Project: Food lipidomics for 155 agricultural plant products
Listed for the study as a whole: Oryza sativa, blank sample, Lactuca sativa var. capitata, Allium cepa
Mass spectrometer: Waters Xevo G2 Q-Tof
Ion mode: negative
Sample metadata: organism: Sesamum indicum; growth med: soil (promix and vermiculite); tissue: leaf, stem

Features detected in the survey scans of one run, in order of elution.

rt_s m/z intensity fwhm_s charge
459 669.443 6.0e2 3 -
459 121.039 2.9e2 2 -
459 943.748 2.0e2 3 -
460 671.468 5.2e2 4 -
460 300.208 2.8e2 3 -
460 101.933 1.5e2 3 -
460 697.469 3.6e2 2 -
460 221.843 3.5e2 2 -
460 255.821 3.1e2 1 -
460 673.474 2.8e2 3 -
460 952.525 1.5e2 4 -
460 136.053 1.5e2 3 -
461 145.931 2.8e2 2 -
461 938.552 1.9e2 3 -
461 162.840 1.7e2 1 -
461 120.057 1.7e2 2 -
461 970.774 1.5e2 2 -
461 802.564 1.3e2 3 -
461 746.618 1.8e2 3 -
461 693.444 4.2e2 2 -
461 507.508 2.8e2 1 -
461 1525.129 2.3e2 1 -
461 288.751 2.2e2 2 -
462 574.527 1.8e2 1 -
462 107.024 1.2e2 2 -
462 195.811 3.8e2 2 -
462 134.035 1.6e2 3 -
462 319.232 2.2e2 2 -
462 257.823 2.0e2 2 -
463 1524.158 3.5e2 2 -
463 255.819 1.9e2 2 -
463 671.462 5.0e2 3 1
464 142.882 4.4e2 2 -
464 157.054 1.2e2 3 -
464 322.706 2.7e2 2 -
464 320.715 2.6e2 1 -
464 672.482 1.7e2 2 -
464 101.931 1.3e2 2 -
464 146.965 2.9e2 4 -
465 299.198 5.6e2 2 -
465 573.526 5.0e2 5 -
465 157.932 1.6e2 2 -
465 160.895 1.3e2 2 -
465 670.453 1.6e2 2 -
465 200.858 1.4e2 2 -
465 134.034 1.7e2 4 -
465 101.934 2.9e2 2 -
465 255.827 2.2e2 2 -
465 615.581 2.1e2 2 -
466 937.528 4.0e2 3 -
466 573.519 2.9e2 2 -
466 574.512 1.6e2 2 -
466 195.810 5.2e2 8 -
466 863.680 4.0e2 3 1
466 699.489 2.2e2 3 -
466 121.043 1.9e2 2 -
467 197.811 4.7e2 2 -
467 109.045 3.5e2 2 -
467 106.039 3.3e2 3 -
467 672.463 3.2e2 2 -
467 286.756 2.6e2 2 -
467 123.056 2.0e2 3 -
467 257.822 1.9e2 3 -
467 197.806 5.5e2 3 -
467 299.204 4.9e2 2 1
467 219.841 4.5e2 2 -
467 695.464 3.5e2 3 -
467 107.026 1.4e2 2 -
467 697.483 3.5e2 2 -
468 671.466 3.9e2 2 -
468 573.531 2.4e2 2 -
468 574.533 2.5e2 1 -
468 669.430 2.0e2 2 -
468 102.934 1.4e2 4 -
468 148.053 2.0e2 2 -
468 187.942 2.0e2 4 -
469 136.053 1.8e2 3 -
469 134.037 1.5e2 5 -
469 322.715 2.8e2 2 -
469 219.846 5.9e2 5 -
469 257.818 2.1e2 2 -
469 146.963 2.1e2 3 -
470 111.012 1.5e2 4 -
470 959.778 1.1e2 3 -
470 671.469 6.0e2 4 -
470 938.536 3.6e2 5 -
470 288.759 1.2e2 3 -
471 693.442 3.1e2 2 -
472 321.902 1.3e2 3 -
473 669.451 2.0e2 7 -
473 124.056 1.2e2 3 -
473 299.201 6.6e2 7 -
473 136.049 2.2e2 2 -
473 160.842 1.3e2 5 -
474 573.526 5.3e2 2 -
474 197.807 6.1e2 6 -
475 673.465 1.7e2 4 -
475 869.566 1.4e2 2 -
475 695.463 2.9e2 4 -
476 219.848 5.3e2 5 -
476 123.059 1.6e2 1 -
476 146.962 2.0e2 3 -
476 121.045 1.4e2 2 -
476 299.204 5.8e2 2 -
476 124.052 1.2e2 3 -
477 671.467 4.4e2 6 -
477 225.798 1.2e2 2 -
477 288.757 1.3e2 2 -
478 199.805 3.1e2 4 -
478 243.901 2.5e2 2 -
478 962.751 1.8e2 2 -
478 150.071 1.4e2 2 -
478 221.839 3.8e2 2 -
478 973.801 2.6e2 2 -
478 101.935 1.6e2 2 -
478 693.453 2.3e2 1 -
478 159.981 2.0e2 4 -
478 670.461 1.8e2 1 -
479 695.466 3.6e2 2 -
479 573.520 2.6e2 3 1
479 756.446 1.5e2 2 -
479 182.838 1.4e2 3 -
479 102.932 1.1e2 2 -
479 961.772 3.9e2 2 -
479 699.492 1.4e2 2 -
479 144.879 4.0e2 4 -
479 199.810 3.7e2 1 -
479 693.437 2.7e2 2 -
479 696.476 2.7e2 3 -
479 319.230 2.7e2 2 -
479 988.785 2.6e2 4 -
479 257.822 2.0e2 2 -
479 286.754 1.4e2 3 -
480 322.713 1.9e2 3 -
480 200.860 1.3e2 2 -
480 963.782 1.3e2 2 -
480 146.966 2.9e2 4 -
480 106.040 2.6e2 3 -
480 669.456 2.1e2 3 -
480 119.027 2.0e2 2 -
480 101.932 4.4e2 3 -
480 107.025 1.5e2 3 -
481 750.630 2.2e2 2 -
481 800.544 1.2e2 3 -
481 144.884 2.8e2 3 -
481 697.476 2.1e2 2 -
481 136.050 3.6e2 3 -
481 221.845 2.3e2 5 -
482 937.530 2.7e2 8 -
482 324.711 1.2e2 2 -
482 693.447 3.4e2 2 -
482 142.884 4.4e2 1 -
482 257.824 2.4e2 2 -
482 157.930 1.5e2 4 -
482 111.010 1.4e2 2 -
482 299.199 5.9e2 1 -
482 953.517 1.8e2 2 -
483 159.979 2.6e2 1 -
483 182.832 1.7e2 2 -
483 101.936 2.2e2 2 -
483 197.805 4.7e2 4 -
483 146.969 2.1e2 2 -
484 669.446 4.4e2 3 -
484 693.455 4.0e2 2 -
484 320.720 2.8e2 4 -
484 573.522 1.5e2 2 -
484 102.933 1.7e2 2 -
484 199.809 2.5e2 2 -
485 697.495 2.8e2 2 -
485 134.036 1.7e2 3 -
485 146.034 1.4e2 3 -
486 573.514 5.1e2 1 -
486 324.711 1.1e2 2 -
486 219.842 2.5e2 2 -
486 109.038 4.9e2 2 -
486 148.054 2.4e2 2 -
486 101.931 2.3e2 3 -
486 144.884 2.0e2 2 -
486 749.620 2.4e2 2 -
487 142.880 2.1e2 2 -
487 197.805 5.5e2 2 -
487 802.572 1.8e2 1 -
487 748.614 1.8e2 3 -
487 187.942 2.2e2 2 -
487 191.021 1.5e2 2 -
488 937.538 6.1e2 2 1
488 695.463 5.1e2 2 -
488 671.467 5.9e2 2 1
488 951.511 3.9e2 2 -
488 123.059 2.7e2 3 -
488 137.034 1.8e2 2 -
488 146.877 1.7e2 3 -
488 157.051 1.1e2 3 -
488 197.809 4.2e2 1 -
488 547.554 3.6e2 2 -
488 106.040 2.2e2 2 -
489 693.449 2.5e2 3 -
489 485.288 2.0e2 2 -
489 952.543 1.6e2 2 1
489 219.843 4.0e2 2 -
489 696.468 3.2e2 2 -
489 1004.869 3.0e2 3 -
489 137.008 2.5e2 2 -
489 319.225 1.8e2 3 -
489 802.552 1.6e2 3 -
489 669.448 5.3e2 2 -
490 939.544 2.2e2 2 -
490 1050.841 1.8e2 1 -
490 197.810 4.7e2 1 -
490 101.932 2.5e2 3 -
490 693.465 2.4e2 2 -
490 124.051 2.3e2 2 -
490 134.896 1.6e2 2 -
490 134.037 1.5e2 5 -
490 136.047 2.8e2 2 -
491 986.809 3.3e2 2 -
491 1005.860 2.3e2 2 -
491 985.821 2.9e2 2 -
491 107.023 2.1e2 1 -
491 142.885 1.7e2 2 -
491 100.936 7.0e2 2 -
491 102.934 1.4e2 2 -
492 182.839 1.4e2 2 -
492 136.893 1.1e2 3 -
492 109.046 6.0e2 2 -
492 150.067 2.0e2 3 -
492 756.445 1.9e2 2 -
492 106.040 1.7e2 2 -
492 239.127 1.3e2 2 -
492 195.815 3.0e2 2 -
492 121.041 2.5e2 3 -
492 344.195 1.7e2 2 -
493 695.469 3.6e2 2 -
493 1003.853 3.3e2 2 -
493 146.968 3.0e2 5 -
493 824.537 2.0e2 2 -
493 320.718 4.3e2 4 -
493 699.511 4.3e2 2 -
493 938.538 4.0e2 1 -
493 221.845 3.3e2 3 -
493 318.716 2.3e2 3 -
493 191.020 1.6e2 4 -
493 159.973 1.2e2 2 -
493 257.820 2.5e2 1 -
494 144.881 4.4e2 3 -
494 670.450 2.4e2 2 -
494 143.950 1.5e2 1 -
494 693.442 4.8e2 1 -
494 148.047 3.7e2 1 -
494 1020.854 2.7e2 1 -
494 106.043 1.5e2 5 -
494 300.204 1.3e2 2 -
494 142.879 3.8e2 1 -
494 320.714 3.4e2 2 -
495 187.944 2.0e2 2 -
495 697.471 1.8e2 3 -
495 199.809 3.2e2 2 -
495 985.802 2.1e2 1 -
496 219.846 5.1e2 4 -
496 142.884 2.0e2 2 -
496 300.211 1.8e2 3 -
496 107.026 1.4e2 3 -
497 191.020 3.2e2 2 -
497 101.934 3.0e2 5 -
497 136.051 1.4e2 3 -
497 180.842 6.2e2 2 -
497 669.450 4.0e2 3 -
497 695.464 2.5e2 3 -
497 139.004 2.4e2 2 -
497 123.057 2.3e2 5 -
498 221.842 1.9e2 1 -
498 485.285 1.1e2 2 -
498 697.483 2.2e2 1 -
499 671.463 3.6e2 3 -
499 322.720 4.0e2 3 -
499 195.811 3.5e2 3 -
500 195.807 4.4e2 4 -
500 180.839 6.7e2 3 -
500 695.479 5.9e2 2 -
500 320.718 4.6e2 2 -
500 106.040 1.8e2 2 -
501 999.830 5.2e2 1 -
501 671.458 3.0e2 2 -
502 146.963 3.0e2 2 -
502 121.039 2.6e2 3 -
502 321.902 1.3e2 2 -
503 299.206 6.0e2 3 -
503 937.541 2.7e2 5 -
503 187.945 1.8e2 2 -
503 694.466 1.3e2 4 -
503 134.892 1.3e2 2 -
503 968.475 1.6e2 2 -
503 115.919 1.4e2 5 -
503 195.810 6.0e2 2 -
503 939.535 3.4e2 2 -
503 146.936 2.9e2 2 -
503 106.040 1.7e2 2 -
504 286.755 2.0e2 3 -
504 1354.955 1.7e2 1 -
504 669.452 2.9e2 5 -
504 199.804 2.4e2 2 -
504 297.870 1.9e2 3 -
504 263.888 1.8e2 2 -
504 162.838 1.3e2 3 -
505 197.809 6.7e2 5 -
505 146.964 3.7e2 2 -
505 255.823 2.3e2 3 -
505 673.488 1.7e2 3 -
505 430.628 2.4e2 2 -
506 1022.836 2.0e2 2 -
506 748.637 1.6e2 2 -
506 760.493 1.5e2 2 -
506 148.050 4.0e2 2 -
506 221.842 3.8e2 5 -
506 136.052 1.8e2 1 -
506 300.213 1.5e2 2 -
506 693.456 3.4e2 2 -
506 999.837 3.4e2 2 1
506 938.538 1.7e2 3 -
506 951.517 1.8e2 3 -
506 318.716 1.3e2 3 -
507 139.006 4.9e2 2 -
507 322.717 3.5e2 3 -
507 1021.801 1.9e2 1 -
507 672.478 2.5e2 1 -
508 187.938 1.8e2 3 -
508 219.951 1.3e2 2 -
508 102.935 1.6e2 2 -
509 197.806 5.0e2 1 -
509 320.718 4.7e2 4 -
509 130.039 1.3e2 1 -
509 322.711 4.0e2 2 -
509 199.806 3.2e2 3 -
509 121.041 1.6e2 3 -
509 802.572 1.2e2 4 -
509 112.998 3.0e2 3 -
510 187.943 1.4e2 2 -
510 485.278 1.2e2 3 -
510 144.880 2.9e2 3 -
510 938.535 5.0e2 1 1
510 937.540 4.2e2 2 -
510 150.064 1.6e2 3 -
510 672.463 1.3e2 2 -
511 130.039 1.8e2 2 -
511 195.814 2.3e2 2 -
511 694.456 1.4e2 2 -
511 299.202 6.8e2 3 -
511 201.948 2.5e2 2 -
511 261.892 1.8e2 2 -
511 243.899 1.7e2 1 -
511 106.040 1.2e2 2 -
512 693.463 2.9e2 2 -
512 197.806 5.0e2 2 -
512 106.043 1.3e2 2 -
512 696.455 2.4e2 2 -
512 137.009 1.6e2 3 -
513 144.883 2.7e2 2 -
513 122.036 2.2e2 2 -
513 182.840 2.0e2 2 -
513 139.007 4.3e2 2 -
513 101.932 3.9e2 2 -
513 255.817 1.8e2 2 -
513 106.040 1.1e2 3 -
513 219.847 3.8e2 3 -
514 320.715 2.2e2 3 -
514 221.842 3.6e2 1 -
514 195.814 3.0e2 2 -
514 951.507 1.5e2 2 -
514 142.880 2.7e2 2 -
515 951.525 2.4e2 2 -
515 299.199 3.5e2 2 -
515 199.805 2.1e2 5 -
515 156.984 1.3e2 2 -
516 121.041 3.2e2 2 -
516 939.568 1.3e2 2 -
516 693.444 5.5e2 2 -
517 697.485 3.0e2 2 -
517 137.008 1.5e2 3 -
518 952.514 3.8e2 1 -
518 187.941 1.2e2 2 -
518 101.931 2.3e2 3 -
518 756.452 1.6e2 2 -
518 219.844 5.8e2 3 -
518 142.881 2.8e2 4 -
518 144.881 2.6e2 5 -
518 191.017 1.3e2 3 -
519 221.844 3.8e2 5 -
519 693.452 2.3e2 3 -
519 255.822 1.3e2 3 -
519 146.966 3.3e2 5 -
519 195.810 3.1e2 2 -
519 320.715 2.6e2 4 -
519 671.462 4.7e2 4 -
519 573.525 2.4e2 2 -
519 300.206 2.3e2 3 -
519 324.714 2.2e2 10 -
520 669.452 3.8e2 3 -
520 127.053 2.1e2 5 -
520 191.023 3.5e2 2 -
520 695.480 2.9e2 2 -
